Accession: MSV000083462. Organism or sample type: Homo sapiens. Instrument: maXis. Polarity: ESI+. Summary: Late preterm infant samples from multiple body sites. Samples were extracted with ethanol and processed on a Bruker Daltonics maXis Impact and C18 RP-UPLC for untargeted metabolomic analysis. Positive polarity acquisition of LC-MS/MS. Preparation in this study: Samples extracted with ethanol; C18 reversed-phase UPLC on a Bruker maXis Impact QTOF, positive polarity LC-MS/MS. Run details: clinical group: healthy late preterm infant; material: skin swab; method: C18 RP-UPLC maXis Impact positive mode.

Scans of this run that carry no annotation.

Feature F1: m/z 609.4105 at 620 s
(609.409,100%) / (203.094,8%) / (233.109,7%).

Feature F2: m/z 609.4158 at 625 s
(609.413,100%) / (232.113,4%) / (203.092,4%) / (505.335,3%) / (389.251,3%) / (174.072,2%) / (249.059,2%) / (409.270,2%) / (563.380,2%) / (204.094,2%) / (261.124,2%).

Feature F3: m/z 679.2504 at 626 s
(365.136,100%) / (337.102,40%) / (366.139,23%) / (338.111,14%) / (677.406,10%) / (288.880,9%) / (290.875,7%).

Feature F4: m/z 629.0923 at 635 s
(629.095,100%) / (467.305,4%) / (286.884,4%) / (505.342,3%) / (438.284,3%) / (621.412,3%) / (268.874,3%) / (563.380,3%) / (387.237,2%).

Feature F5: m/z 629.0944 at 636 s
(629.097,100%) / (438.286,4%) / (409.271,4%) / (505.341,4%) / (389.253,3%) / (286.883,3%) / (447.288,3%) / (621.427,3%) / (261.138,3%) / (496.331,3%) / (438.788,2%) / (115.074,2%) / (117.094,2%) / (313.198,2%) / (554.369,2%).

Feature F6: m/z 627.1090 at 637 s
(624.037,100%) / (625.038,15%) / (542.011,11%) / (623.034,9%) / (624.384,5%) / (438.289,5%) / (505.336,5%) / (203.092,4%) / (467.314,4%) / (560.022,4%) / (496.326,4%) / (389.244,4%) / (409.777,3%) / (477.992,3%) / (409.267,3%) / (174.075,3%).

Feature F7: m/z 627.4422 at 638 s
(624.033,100%) / (625.039,25%) / (542.014,10%) / (447.291,10%) / (621.419,9%) / (389.251,8%) / (174.071,7%) / (117.091,7%) / (496.334,7%) / (505.338,6%) / (525.354,5%) / (232.113,5%) / (623.035,5%) / (155.080,5%) / (371.238,5%) / (624.388,5%) / (438.290,5%) / (409.273,4%) / (261.134,4%) / (409.775,4%) / (480.001,4%) / (560.021,4%).

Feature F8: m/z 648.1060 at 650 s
(648.108,100%) / (337.104,32%) / (621.421,6%) / (447.291,5%) / (338.112,5%) / (525.356,5%) / (203.096,4%) / (505.335,4%) / (371.240,4%) / (409.262,4%) / (563.377,3%) / (389.251,3%) / (155.079,3%) / (467.306,3%) / (342.221,3%) / (409.772,3%) / (554.871,2%) / (186.124,2%) / (438.293,2%) / (174.072,2%) / (380.751,2%) / (496.333,2%).

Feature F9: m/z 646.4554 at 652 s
(337.101,100%) / (447.292,64%) / (438.288,55%) / (389.251,46%) / (505.335,46%) / (621.422,39%) / (117.094,37%) / (409.266,36%) / (467.311,35%) / (563.375,29%) / (496.331,29%) / (232.115,25%) / (203.091,23%) / (175.134,22%) / (380.245,22%) / (342.216,20%) / (233.111,20%) / (525.349,19%) / (448.295,18%) / (155.079,17%) / (313.197,17%) / (429.284,16%).

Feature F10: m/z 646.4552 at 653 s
(337.107,100%) / (447.292,85%) / (505.333,62%) / (409.264,57%) / (438.288,52%) / (621.421,51%) / (389.251,50%) / (232.113,39%) / (496.325,39%) / (467.308,36%) / (175.132,34%) / (380.247,34%) / (117.092,33%) / (563.371,32%) / (203.091,30%) / (438.789,28%) / (496.828,27%) / (525.345,27%) / (215.146,26%) / (622.422,25%) / (174.074,23%) / (186.126,21%).

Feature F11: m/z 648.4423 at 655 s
(648.442,100%) / (337.105,16%) / (438.286,5%) / (447.290,4%) / (505.335,4%) / (467.310,4%) / (380.243,3%) / (496.328,3%) / (351.224,3%) / (389.253,3%) / (331.212,3%) / (563.376,2%) / (409.266,2%) / (438.789,2%) / (621.417,2%) / (117.090,2%) / (371.242,2%) / (249.064,2%) / (390.253,2%) / (174.069,1%) / (232.112,1%) / (313.200,1%).

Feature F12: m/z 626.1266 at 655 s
(623.033,100%) / (624.035,19%) / (622.029,11%) / (541.009,9%) / (559.018,4%).

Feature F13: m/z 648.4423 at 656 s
(648.442,100%) / (337.105,17%) / (505.337,4%) / (447.298,4%) / (467.312,3%) / (563.378,3%) / (438.293,3%) / (621.423,3%) / (117.093,2%) / (338.107,2%) / (409.265,2%) / (525.356,2%) / (389.248,2%) / (371.244,2%) / (380.247,2%) / (574.393,2%) / (203.094,2%) / (448.298,2%) / (467.818,1%) / (563.344,1%) / (506.333,1%) / (409.773,1%).

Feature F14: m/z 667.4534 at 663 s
(667.456,100%) / (447.289,6%) / (232.115,5%) / (496.324,5%) / (525.355,5%) / (380.747,4%) / (409.269,4%) / (371.240,4%) / (563.379,4%) / (409.765,4%) / (621.413,4%) / (467.808,4%) / (467.307,4%) / (505.345,4%) / (438.285,3%) / (583.387,3%) / (387.239,3%) / (389.248,3%) / (117.090,3%).

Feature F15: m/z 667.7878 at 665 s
(667.790,100%) / (505.337,9%) / (438.288,7%) / (409.266,6%) / (389.247,6%) / (496.333,5%) / (447.295,5%) / (175.131,5%) / (563.375,5%) / (380.244,4%) / (467.310,4%) / (621.415,3%) / (174.071,3%) / (186.124,3%) / (255.160,3%) / (438.788,2%) / (409.764,2%) / (351.222,2%) / (233.172,2%).

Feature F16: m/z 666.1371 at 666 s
(447.294,100%) / (621.419,97%) / (563.370,94%) / (505.337,91%) / (438.285,90%) / (409.767,87%) / (389.250,86%) / (117.090,74%) / (380.247,71%) / (331.205,68%) / (467.312,67%) / (175.132,65%) / (496.833,63%) / (409.270,58%) / (525.344,58%) / (438.792,57%) / (496.326,55%) / (467.811,52%) / (371.241,51%) / (157.124,44%) / (186.125,42%) / (351.727,42%).

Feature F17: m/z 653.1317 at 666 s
(337.105,100%) / (338.107,19%) / (175.133,11%) / (447.293,10%) / (137.106,8%) / (563.371,7%) / (117.090,7%) / (108.085,6%) / (157.121,6%) / (233.175,6%) / (195.149,6%) / (621.414,4%).

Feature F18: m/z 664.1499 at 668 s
(389.253,100%) / (447.294,99%) / (621.422,98%) / (438.289,97%) / (409.268,94%) / (505.334,81%) / (496.330,77%) / (409.768,75%) / (117.091,71%) / (380.243,65%) / (563.380,57%) / (331.209,54%) / (467.310,53%) / (186.122,48%) / (351.222,47%) / (439.291,45%) / (467.813,45%) / (380.749,44%) / (371.244,37%) / (525.357,36%) / (448.296,34%) / (175.133,32%).

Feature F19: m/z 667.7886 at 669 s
(667.790,100%) / (409.266,9%) / (447.292,9%) / (438.289,7%) / (389.252,6%) / (505.336,6%) / (467.312,5%) / (621.419,5%) / (186.124,4%) / (496.333,4%) / (554.370,4%) / (467.811,3%) / (157.103,3%) / (496.835,3%) / (313.197,3%) / (525.343,3%) / (175.134,3%) / (117.093,3%) / (563.379,3%) / (371.240,3%) / (380.244,3%) / (487.326,2%).

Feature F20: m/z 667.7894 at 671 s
(667.789,100%) / (438.287,7%) / (505.334,6%) / (389.249,5%) / (621.420,4%) / (467.311,4%) / (447.294,4%) / (496.333,4%) / (563.381,4%) / (409.269,3%) / (342.220,3%) / (525.357,3%) / (380.247,3%) / (117.092,3%) / (409.766,2%) / (351.231,2%) / (525.853,2%) / (467.806,2%) / (175.134,2%) / (438.789,2%) / (496.833,2%) / (232.113,2%).

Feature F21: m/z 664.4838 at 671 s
(447.297,100%) / (438.289,81%) / (621.422,74%) / (409.271,66%) / (380.244,64%) / (505.329,62%) / (496.329,62%) / (467.314,61%) / (389.251,57%) / (351.226,55%) / (438.790,52%) / (563.374,51%) / (409.770,50%) / (117.092,49%) / (467.809,47%) / (496.834,43%) / (525.357,39%) / (174.070,38%) / (186.121,34%) / (244.166,29%) / (448.296,29%) / (157.106,27%).

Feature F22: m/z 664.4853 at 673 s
(447.290,100%) / (389.253,95%) / (409.266,79%) / (467.307,79%) / (438.290,73%) / (505.335,68%) / (117.093,65%) / (621.420,64%) / (496.331,49%) / (175.134,49%) / (554.373,47%) / (409.769,42%) / (380.245,41%) / (496.834,41%) / (351.228,40%) / (563.375,39%) / (525.356,38%) / (525.857,35%) / (438.791,33%) / (233.173,32%) / (313.199,32%) / (186.127,29%).

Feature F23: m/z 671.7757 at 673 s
(668.123,100%) / (668.458,83%) / (668.792,37%) / (667.787,15%) / (669.120,14%) / (286.883,9%) / (174.073,6%) / (669.431,6%) / (668.388,5%) / (268.880,4%) / (288.884,4%) / (563.383,4%) / (233.174,4%).

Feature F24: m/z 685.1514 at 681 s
(505.332,100%) / (409.267,96%) / (496.333,78%) / (447.291,68%) / (467.313,55%) / (117.092,55%) / (337.104,54%) / (409.770,54%) / (438.289,53%) / (389.253,51%) / (679.459,49%) / (621.415,47%) / (175.131,44%) / (563.381,43%) / (438.792,38%) / (400.261,37%) / (680.467,37%) / (380.242,33%) / (351.223,32%) / (622.427,31%) / (174.068,31%) / (497.332,30%).

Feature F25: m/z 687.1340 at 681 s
(687.135,100%) / (409.268,8%) / (505.333,6%) / (679.459,6%) / (447.293,5%) / (621.420,5%) / (389.251,5%) / (117.092,4%) / (467.311,4%) / (438.291,4%) / (563.379,4%) / (380.245,3%) / (496.328,3%) / (371.236,3%) / (175.133,3%) / (174.071,3%) / (351.220,3%) / (108.086,3%) / (467.810,2%) / (525.349,2%) / (186.123,2%) / (408.261,2%).

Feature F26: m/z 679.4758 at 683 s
(365.134,100%) / (337.106,55%) / (366.138,19%) / (409.266,18%) / (525.354,14%) / (447.294,12%) / (186.124,12%) / (563.366,12%) / (338.110,12%) / (389.256,12%) / (677.418,10%) / (505.333,10%) / (554.869,9%) / (380.248,9%) / (496.328,8%) / (467.810,8%) / (438.788,8%) / (438.293,7%) / (175.132,7%) / (679.466,7%) / (467.301,7%) / (621.425,7%).

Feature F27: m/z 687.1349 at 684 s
(687.137,100%) / (409.270,7%) / (447.294,7%) / (467.307,6%) / (679.462,5%) / (389.249,5%) / (621.421,5%) / (505.334,5%) / (438.289,5%) / (496.334,4%) / (563.378,4%) / (554.369,4%) / (380.245,4%) / (313.201,3%) / (409.769,3%) / (175.133,3%) / (496.827,3%) / (117.091,3%) / (337.103,3%) / (438.794,3%) / (467.804,2%) / (525.350,2%).

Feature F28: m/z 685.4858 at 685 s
(447.292,100%) / (679.459,77%) / (409.268,72%) / (505.328,69%) / (563.382,68%) / (621.425,67%) / (438.292,62%) / (496.325,61%) / (467.312,60%) / (389.248,54%) / (380.250,53%) / (186.122,53%) / (371.244,53%) / (157.103,51%) / (525.349,50%) / (438.788,46%) / (448.297,45%) / (351.226,43%) / (117.091,42%) / (175.132,40%) / (337.102,40%) / (409.764,37%).

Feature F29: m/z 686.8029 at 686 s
(686.801,100%) / (679.463,7%) / (467.307,7%) / (496.334,6%) / (389.253,6%) / (438.288,6%) / (563.374,6%) / (505.333,5%) / (621.417,5%) / (409.271,5%) / (447.289,4%) / (380.244,4%) / (175.134,4%) / (525.354,4%) / (438.792,3%) / (117.091,3%) / (467.819,3%) / (351.227,3%) / (331.209,3%) / (554.369,3%) / (313.195,2%) / (622.420,2%).

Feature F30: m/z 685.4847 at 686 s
(447.296,100%) / (621.417,76%) / (679.465,73%) / (505.340,71%) / (389.251,64%) / (409.263,61%) / (438.283,60%) / (563.382,59%) / (380.243,51%) / (467.311,44%) / (525.352,44%) / (175.131,42%) / (351.224,39%) / (380.749,38%) / (117.091,38%) / (233.172,35%) / (342.221,32%) / (313.197,31%) / (215.146,30%) / (554.870,29%) / (496.835,29%) / (186.126,27%).
